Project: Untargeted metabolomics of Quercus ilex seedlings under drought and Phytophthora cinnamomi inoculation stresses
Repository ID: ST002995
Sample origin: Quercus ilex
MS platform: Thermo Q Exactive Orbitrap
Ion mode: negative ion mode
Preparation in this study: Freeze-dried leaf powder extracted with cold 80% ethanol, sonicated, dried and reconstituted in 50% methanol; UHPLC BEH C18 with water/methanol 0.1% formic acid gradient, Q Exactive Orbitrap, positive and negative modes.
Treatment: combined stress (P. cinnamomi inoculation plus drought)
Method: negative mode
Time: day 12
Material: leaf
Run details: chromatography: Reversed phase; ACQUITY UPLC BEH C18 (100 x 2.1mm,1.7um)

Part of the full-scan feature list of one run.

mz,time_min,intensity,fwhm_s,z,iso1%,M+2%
133.0505,0.87,2.3e6,1,-,-,-
87.0087,0.87,1.5e6,11,-,-,-
142.9750,0.88,1.9e6,158,-,-,-
128.9328,0.88,8.9e5,6,-,-,-
113.9888,0.89,6.3e6,2,-,-,-
100.9335,0.89,2.5e6,2,-,-,-
275.0385,0.90,3.3e6,13,1,11,-
78.9590,0.91,5.4e6,3,-,-,-
128.0352,0.91,4.2e6,16,-,-,-
212.9107,0.92,7.8e5,33,-,-,-
100.9335,0.93,2.6e6,2,-,-,-
78.9590,0.94,5.2e6,4,-,-,-
133.0142,0.94,3.3e6,2,-,-,-
251.0771,0.94,2.7e6,9,1,13,-
160.0614,0.94,2.2e6,19,1,7,-
314.9052,0.94,1.2e6,36,-,-,-
343.0668,0.97,3.4e6,7,1,17,3
441.0444,0.97,8.1e5,7,1,16,-
128.0352,0.97,5.2e6,4,-,-,-
100.9335,0.97,2.5e6,3,-,-,-
204.0876,0.97,8.8e5,7,-,-,-
133.0143,0.99,2.7e6,2,-,-,-
168.0665,0.99,1.5e6,7,-,-,-
78.9590,1.01,4.9e6,3,-,-,-
173.0818,1.03,2.3e6,10,1,9,-
100.9335,1.03,2.5e6,3,-,-,-
73.0294,1.06,1.1e6,11,-,-,-
112.9817,1.06,2.3e6,10,-,-,-
130.0508,1.06,1.1e6,17,-,-,-
236.9781,1.07,2.6e6,11,-,-,-
99.0087,1.07,1.1e6,8,-,-,-
216.9444,1.07,1.0e6,11,-,-,-
261.9416,1.07,8.9e5,11,-,-,-
243.0622,1.07,1.5e6,7,1,12,-
214.9962,1.08,1.8e6,11,1,7,-
185.0065,1.08,1.3e6,11,-,-,-
87.0087,1.08,9.5e5,80,-,-,-
180.0665,1.09,9.6e5,7,-,-,-
187.0248,1.09,4.2e6,10,1,8,-
100.9335,1.09,2.7e6,3,-,-,-
289.0677,1.09,1.1e6,5,1,17,-
113.9888,1.10,6.6e6,2,-,-,-
175.0247,1.10,1.4e6,11,-,-,-
112.9817,1.10,2.2e6,14,-,-,-
78.9590,1.11,5.2e6,5,-,-,-
142.0508,1.11,1.2e6,11,1,11,-
100.9335,1.13,2.9e6,3,-,-,-
113.9888,1.14,7.0e6,4,-,-,-
78.9590,1.14,5.3e6,3,-,-,-
330.1193,1.14,8.6e5,3,1,19,-
100.9335,1.15,2.7e6,1,-,-,-
169.0062,1.16,9.3e5,2,-,-,-
616.0522,1.17,7.5e5,6,2,80,-
361.0775,1.17,8.6e5,19,-,-,-
125.0243,1.18,7.0e6,3,-,-,-
123.0087,1.18,3.6e6,11,1,8,-
185.0090,1.18,2.4e6,11,-,-,-
169.0215,1.18,1.1e6,4,-,-,-
169.0069,1.18,1.0e6,4,-,-,-
353.1088,1.19,1.1e6,8,1,16,-
352.0097,1.19,9.6e5,8,-,-,-
113.9888,1.20,6.0e6,2,-,-,-
327.0356,1.22,2.0e6,7,1,16,-
331.0669,1.24,5.4e6,6,1,14,3
100.9335,1.24,2.8e6,6,-,-,-
633.0731,1.24,1.5e6,5,1,28,-
429.0442,1.24,9.6e5,6,1,18,-
231.0274,1.25,9.4e5,10,-,-,-
543.0403,1.26,1.0e6,8,2,59,-
581.0375,1.26,1.4e6,9,2,57,-
78.9590,1.27,4.3e6,1,-,-,-
313.9366,1.27,1.4e6,11,-,-,-
355.0305,1.28,8.7e5,10,1,21,-
266.9911,1.28,8.4e6,10,1,9,-
125.0243,1.28,7.0e6,3,1,7,-
166.9985,1.28,5.8e6,10,1,9,20
113.9888,1.28,5.6e6,1,-,-,-
141.0193,1.28,1.3e6,11,-,-,-
339.0354,1.29,4.9e6,10,1,16,3
100.9335,1.29,2.8e6,3,-,-,-
337.0200,1.29,2.7e6,10,1,15,-
288.9731,1.29,1.7e6,10,-,-,-
237.0016,1.29,1.4e6,10,-,-,-
347.0211,1.29,1.2e6,7,1,18,-
264.9754,1.29,9.7e5,10,-,-,-
139.0036,1.29,7.7e5,19,-,-,-
100.9335,1.30,2.5e6,7,-,-,-
113.9888,1.31,5.6e6,1,-,-,-
609.1250,1.32,9.0e5,6,1,36,-
103.0400,1.32,7.5e5,13,-,-,-
113.9888,1.34,4.9e6,2,-,-,-
133.0505,1.34,9.4e6,10,1,6,-
563.1615,1.36,1.7e6,5,1,26,7
113.9888,1.37,4.9e6,2,-,-,-
359.0618,1.37,8.1e5,9,-,-,-
561.0220,1.37,1.6e6,5,2,56,-
599.0197,1.37,9.8e5,6,2,55,-
549.0233,1.38,1.5e6,5,2,55,-
610.0105,1.38,7.6e5,6,2,63,-
170.9934,1.38,7.6e5,7,-,-,-
173.0090,1.38,1.1e6,8,-,-,-
113.9888,1.40,5.4e6,2,-,-,-
200.0564,1.40,4.5e6,15,1,9,-
78.9590,1.40,4.2e6,4,-,-,-
329.0877,1.40,3.2e6,7,1,18,-
645.1882,1.44,3.3e6,4,1,27,-
100.9335,1.45,2.7e6,8,-,-,-
466.0282,1.45,5.1e6,5,2,49,-
165.0556,1.45,1.4e6,7,1,9,-
147.0662,1.46,4.4e6,8,1,7,-
113.9888,1.48,5.4e6,5,-,-,-
295.1032,1.48,5.0e6,25,-,-,-
393.0804,1.48,8.0e5,21,1,15,-
735.5552,1.51,1.8e6,5,2,52,-
664.0697,1.51,1.0e6,4,2,55,-
697.0564,1.52,1.3e6,4,2,75,-
735.0537,1.52,3.2e6,4,1,29,4
282.0843,1.52,8.7e5,5,-,-,-
182.0459,1.53,1.6e6,10,1,9,-
637.0575,1.54,8.9e5,5,2,63,-
783.0685,1.56,5.9e6,4,1,39,11
391.0306,1.56,4.2e6,5,2,42,-
171.0662,1.56,1.1e6,12,1,11,-
647.2040,1.58,9.2e6,4,1,28,8
745.1808,1.58,1.5e6,4,1,25,8
100.9335,1.58,2.5e6,6,-,-,-
147.0662,1.58,2.1e6,4,-,-,-
441.0442,1.59,4.2e6,5,1,16,3
341.0511,1.59,1.0e6,4,1,21,10
186.0771,1.60,6.2e6,6,-,-,-
457.0600,1.60,1.1e6,4,1,26,-
201.0404,1.60,3.9e6,7,1,9,-
609.1249,1.60,1.2e6,6,1,37,-
205.0352,1.61,1.5e6,12,-,-,-
523.0438,1.61,7.7e5,6,1,24,-
183.0297,1.63,1.8e6,6,1,8,-
113.9887,1.65,6.6e6,20,-,-,-
78.9590,1.65,5.1e6,15,-,-,-
751.1515,1.65,9.3e5,15,1,39,-
533.0521,1.66,1.1e6,8,1,11,-
100.9335,1.67,2.2e6,2,-,-,-
112.9814,1.68,2.0e6,6,-,-,-
315.0721,1.68,1.7e6,20,-,-,-
78.9590,1.69,5.1e6,3,-,-,-
473.1067,1.69,1.1e6,5,1,20,-
421.1351,1.70,3.8e6,5,1,19,3
78.9590,1.72,5.1e6,5,-,-,-
100.9335,1.72,2.2e6,6,-,-,-
265.0928,1.75,4.6e6,7,1,11,-
363.0694,1.75,7.5e5,7,1,12,-
385.1350,1.75,1.0e6,6,1,19,-
477.0192,1.77,2.3e6,4,2,44,-
633.0731,1.77,1.6e6,4,1,31,-
465.0203,1.77,1.5e6,4,2,46,-
538.4893,1.77,1.1e6,5,2,52,-
933.0639,1.77,3.6e6,4,1,49,14
515.0164,1.77,2.1e6,4,2,52,-
526.0074,1.77,1.5e6,4,2,44,-
347.0981,1.77,1.1e6,7,1,17,-
147.0662,1.79,2.7e6,7,-,-,-
297.1189,1.79,1.2e6,16,-,-,-
112.9819,1.80,2.0e6,9,-,-,-
100.9335,1.81,2.3e6,4,-,-,-
881.1933,1.81,1.9e6,6,1,45,-
391.1051,1.82,7.9e5,3,-,-,-
550.0310,1.83,1.4e6,4,2,48,-
645.1882,1.86,2.3e6,4,1,27,-
309.1190,1.86,1.6e6,8,1,17,-
78.9590,1.89,4.8e6,2,-,-,-
100.9335,1.90,2.2e6,5,-,-,-
536.0699,1.90,4.8e6,7,2,59,-
881.0455,1.90,1.3e6,4,-,-,-
783.0686,1.91,8.6e6,4,1,36,12
391.0306,1.91,4.5e6,5,2,41,-
602.0624,1.91,2.0e6,57,-,-,-
317.0511,1.91,9.1e5,6,1,15,-
167.0349,1.92,2.2e6,10,1,10,-
123.0451,1.92,1.2e6,10,-,-,-
611.0675,1.93,7.5e5,5,2,63,-
205.0352,1.93,1.2e6,11,1,10,-
411.0237,1.93,1.1e6,5,1,17,-
78.9590,1.94,4.6e6,2,-,-,-
325.1070,1.94,1.4e6,5,1,12,-
401.1087,1.94,2.1e6,5,1,20,6
164.0353,1.94,1.1e6,8,-,-,-
78.9590,1.97,5.0e6,5,-,-,-
147.0662,1.97,1.2e6,7,-,-,-
451.1457,1.97,1.0e6,5,1,25,-
100.9335,2.01,2.3e6,4,-,-,-
602.5640,2.01,1.2e6,59,-,-,-
112.9819,2.02,2.2e6,12,-,-,-
100.9335,2.03,2.4e6,6,-,-,-
173.0818,2.04,1.4e6,12,1,10,-
78.9590,2.05,4.7e6,2,-,-,-
113.9888,2.05,6.4e6,2,-,-,-
865.1985,2.08,7.8e6,9,1,51,15
78.9590,2.08,4.5e6,1,-,-,-
963.1753,2.08,1.1e6,9,1,52,25
411.0543,2.09,8.0e5,5,1,18,-
457.0600,2.10,1.3e6,7,1,20,-
341.0515,2.10,9.7e5,6,-,-,-
441.0442,2.10,6.3e6,5,1,17,-
117.0556,2.10,1.8e6,8,1,7,-
461.0029,2.10,8.6e5,6,1,25,-
532.0491,2.11,2.4e6,7,2,52,-
78.9590,2.14,4.8e6,3,-,-,-
100.9335,2.14,2.5e6,2,-,-,-
111.0088,2.14,8.3e5,15,-,-,-
100.9336,2.15,2.8e6,2,-,-,-
538.0557,2.17,1.3e6,5,2,49,-
576.0531,2.17,2.8e6,5,2,57,-
587.0439,2.18,8.1e5,5,-,-,-
78.9590,2.21,5.1e6,3,-,-,-
100.9335,2.21,2.9e6,6,-,-,-
114.9339,2.22,8.7e5,153,-,-,-
563.1615,2.25,9.1e5,7,1,26,-
779.2460,2.26,9.9e5,5,1,33,13
101.0243,2.30,8.7e5,11,-,-,-
228.0513,2.35,7.5e5,15,-,-,-
691.1068,2.36,2.9e6,16,1,36,12
591.1143,2.37,1.0e6,50,-,-,-
595.1359,2.38,1.2e6,15,-,-,-
78.9590,2.39,4.6e6,1,-,-,-
425.0256,2.40,8.1e5,8,1,18,-
368.0618,2.40,7.7e5,14,1,17,-
419.0595,2.40,8.1e6,12,1,20,-
373.0538,2.40,2.4e6,9,-,-,-
423.0020,2.40,1.5e6,10,1,23,-
611.1404,2.40,1.3e6,5,1,32,10
449.9889,2.40,8.5e5,8,1,21,-
303.0509,2.41,5.2e6,11,1,15,9
341.0430,2.41,3.7e6,12,1,18,36
100.9335,2.42,3.0e6,38,-,-,-
404.0469,2.42,1.7e6,9,1,21,-
435.0931,2.42,8.6e5,13,1,28,-
78.9590,2.43,4.8e6,4,-,-,-
112.9818,2.44,1.7e6,8,-,-,-
112.9816,2.46,1.9e6,6,-,-,-
473.1067,2.48,1.9e6,8,-,-,-
131.0348,2.48,1.4e6,12,-,-,-
401.1087,2.48,9.5e5,10,1,18,-
421.1351,2.49,6.0e6,10,1,19,-
78.9590,2.52,5.4e6,3,-,-,-
117.9286,2.52,1.8e6,115,-,-,-
78.9590,2.56,5.6e6,6,-,-,-
96.9601,2.56,2.5e6,2,-,-,-
101.0243,2.56,8.9e5,8,-,-,-
117.9286,2.58,1.6e6,3,-,-,-
117.9286,2.61,1.5e6,1,-,-,-
101.0243,2.61,8.2e5,2,-,-,-
144.9233,2.65,1.2e6,20,-,-,-
117.9286,2.65,1.7e6,3,-,-,-
134.8946,2.65,1.1e6,56,-,-,-
101.0243,2.65,8.4e5,3,-,-,-
78.9590,2.66,5.5e6,3,-,-,-
173.0818,2.66,1.8e6,20,1,10,-
204.9021,2.66,1.1e6,49,-,-,-
295.1032,2.69,1.8e6,19,1,14,-
216.9283,2.72,4.6e6,55,-,-,-
198.9363,2.72,2.4e6,93,-,-,-
198.9178,2.72,7.6e5,38,-,-,-
78.9590,2.72,5.6e6,3,-,-,-
117.9286,2.73,1.8e6,4,-,-,-
247.8578,2.74,8.3e5,50,-,-,-
78.9590,2.74,5.4e6,1,-,-,-
291.8745,2.76,1.0e6,37,-,-,-
78.9590,2.77,5.8e6,3,-,-,-
117.9286,2.77,1.7e6,1,-,-,-
101.0243,2.77,8.2e5,7,-,-,-
117.9286,2.79,1.8e6,4,-,-,-
314.9052,2.79,1.3e6,39,-,-,-
112.9818,2.80,1.9e6,7,-,-,-
125.0242,2.84,2.3e6,46,-,-,-
117.9286,2.87,1.7e6,3,1,11,-
78.9590,2.87,5.1e6,2,-,-,-
241.8920,2.89,4.5e6,60,-,-,-
207.9311,2.89,4.7e6,149,-,-,-
285.9084,2.89,9.2e5,60,-,-,-
212.9107,2.89,8.6e5,46,-,-,-
284.9158,2.89,8.0e5,39,-,-,-
164.9569,2.92,8.6e6,104,-,-,-
235.9260,2.92,7.1e6,107,-,-,-
309.8793,2.92,9.6e5,54,-,-,-
239.9029,2.92,8.6e5,59,-,-,-
232.9443,2.92,1.1e6,43,-,-,-
101.0243,2.92,8.1e5,3,-,-,-
154.9281,2.92,7.7e5,35,-,-,-
96.9601,2.95,2.0e6,2,-,-,-
144.9233,2.95,1.2e6,31,-,-,-
78.9590,2.98,5.1e6,4,-,-,-
248.9602,2.98,9.6e5,38,-,-,-
100.9337,2.98,2.1e6,3,-,-,-
145.9307,2.98,1.4e6,147,-,-,-
101.0243,2.98,8.6e5,36,-,-,-
174.9560,2.99,1.8e6,49,-,-,-
117.9286,2.99,1.5e6,17,-,-,-
547.0609,3.04,8.5e5,4,2,56,-
585.0586,3.04,8.4e5,4,2,51,-
78.9590,3.04,4.2e6,3,-,-,-
439.0492,3.04,3.1e6,5,1,19,5
423.0336,3.05,3.9e6,5,1,18,5
323.0407,3.06,9.4e5,5,1,16,-
347.0381,3.06,7.7e5,5,1,17,-
89.0244,3.07,1.4e6,33,-,-,-
197.0454,3.07,8.0e5,4,-,-,-
125.0243,3.07,2.0e6,34,-,-,-
147.0662,3.11,6.8e6,6,1,7,2
100.9335,3.11,2.7e6,6,-,-,-
519.1328,3.13,1.3e6,4,1,21,-
503.1176,3.14,3.6e6,4,1,18,-
405.1401,3.14,1.7e6,5,1,18,-
441.1169,3.14,8.3e5,3,1,18,30
112.9813,3.15,2.2e6,2,-,-,-
691.1071,3.15,1.5e6,3,1,28,8
423.0336,3.18,2.9e6,3,1,16,-
323.0407,3.18,8.9e5,4,1,21,16
78.9590,3.19,3.0e6,2,-,-,-
746.0942,3.20,7.5e6,2,2,81,-
591.1566,3.20,6.2e6,3,1,24,5
643.1281,3.20,8.9e5,3,1,28,-
633.0732,3.20,5.5e6,3,1,31,7
316.0328,3.20,2.6e6,3,2,28,-
113.9888,3.21,6.6e6,5,-,-,-
112.9819,3.21,1.9e6,6,-,-,-
198.0771,3.21,2.4e6,7,1,10,-
156.0666,3.21,1.9e6,8,-,-,-
527.0647,3.22,7.3e6,2,2,53,-
686.0652,3.23,8.8e6,2,2,74,-
697.0561,3.23,8.7e5,2,2,61,-
309.1190,3.23,3.8e6,3,1,14,-
609.1250,3.23,1.3e6,3,1,28,-
678.0675,3.23,8.3e5,9,1,34,-
680.1015,3.24,3.7e6,2,2,65,-
528.0362,3.24,1.2e6,2,2,40,-
550.0312,3.25,2.6e6,2,2,49,-
782.0607,3.25,1.7e6,2,2,74,-
672.1040,3.25,1.1e6,3,2,61,-
399.1506,3.26,1.9e6,3,1,17,-
78.9590,3.26,2.9e6,12,-,-,-
783.5697,3.26,1.8e6,2,1,22,-
610.0599,3.27,7.9e6,2,2,64,-
318.0981,3.27,1.4e6,2,1,21,-
754.0917,3.28,1.5e6,3,2,72,-
363.1297,3.28,8.8e5,3,-,-,-
331.1033,3.28,7.8e5,5,-,-,-
393.0498,3.29,6.8e6,2,1,17,4
597.1068,3.29,9.7e5,2,2,58,-
611.0661,3.30,2.9e6,4,2,55,-
881.1935,3.30,4.4e6,5,1,47,-
671.0970,3.30,1.7e6,2,2,67,-
323.1346,3.31,7.3e6,5,1,14,3
401.1088,3.31,3.1e6,3,1,19,-
421.1119,3.31,1.1e6,5,-,-,-
391.0307,3.32,6.4e6,3,2,38,-
897.1886,3.32,1.1e6,3,1,48,20
487.1095,3.32,6.4e6,2,1,23,5
585.0865,3.32,9.3e5,2,1,18,-
830.0972,3.32,9.2e5,4,2,91,-
581.0550,3.33,2.1e6,3,1,23,-
218.1033,3.33,1.7e6,4,1,14,-
514.0385,3.33,1.5e6,2,2,49,-
865.1983,3.33,8.7e5,3,1,47,18
189.0404,3.34,9.7e5,4,-,-,-
116.9284,3.34,6.7e6,11,-,-,-
592.1220,3.34,8.9e5,17,-,-,-
469.0048,3.35,8.0e6,3,1,23,5
748.1098,3.35,6.4e6,2,2,75,-
451.1245,3.35,2.8e6,7,1,26,-
335.1346,3.35,1.1e6,3,1,16,-
549.1023,3.35,1.0e6,3,1,33,-
797.0985,3.35,7.9e5,2,2,71,-
497.1302,3.35,4.5e6,2,1,24,4
928.1081,3.35,1.7e6,3,2,97,-
625.1159,3.35,8.9e5,3,2,60,-
405.0496,3.37,7.1e6,3,1,18,4
475.0337,3.37,1.9e6,4,2,42,-
536.0700,3.37,3.1e6,2,2,48,-
443.1769,3.37,8.8e5,3,1,30,-
610.0597,3.38,2.3e6,3,2,69,-
533.0700,3.38,1.5e6,3,1,28,-
849.1285,3.39,1.8e6,2,1,47,12
100.9335,3.39,1.7e6,3,-,-,-
279.1084,3.39,1.3e6,4,1,16,-
373.1138,3.39,1.2e6,5,1,16,-
978.1421,3.39,1.5e6,3,2,108,-
327.0509,3.40,5.6e6,6,1,17,2
561.0651,3.40,4.1e6,3,1,23,6
509.0932,3.40,2.5e6,3,1,24,-
531.0753,3.40,1.0e6,3,1,26,-
163.0248,3.40,9.6e5,9,-,-,-
633.0732,3.40,6.0e6,3,1,30,8
113.9888,3.40,4.8e6,2,-,-,-
316.0328,3.40,2.2e6,3,2,33,-
834.1104,3.41,3.5e6,2,2,88,-
659.0595,3.42,1.0e6,3,2,85,-
613.0534,3.42,6.4e6,3,2,68,-
601.0547,3.42,4.5e6,3,2,64,-
662.0420,3.42,1.4e6,3,2,71,-
651.5214,3.43,1.9e6,3,2,79,-
405.0824,3.43,9.2e5,6,1,24,-
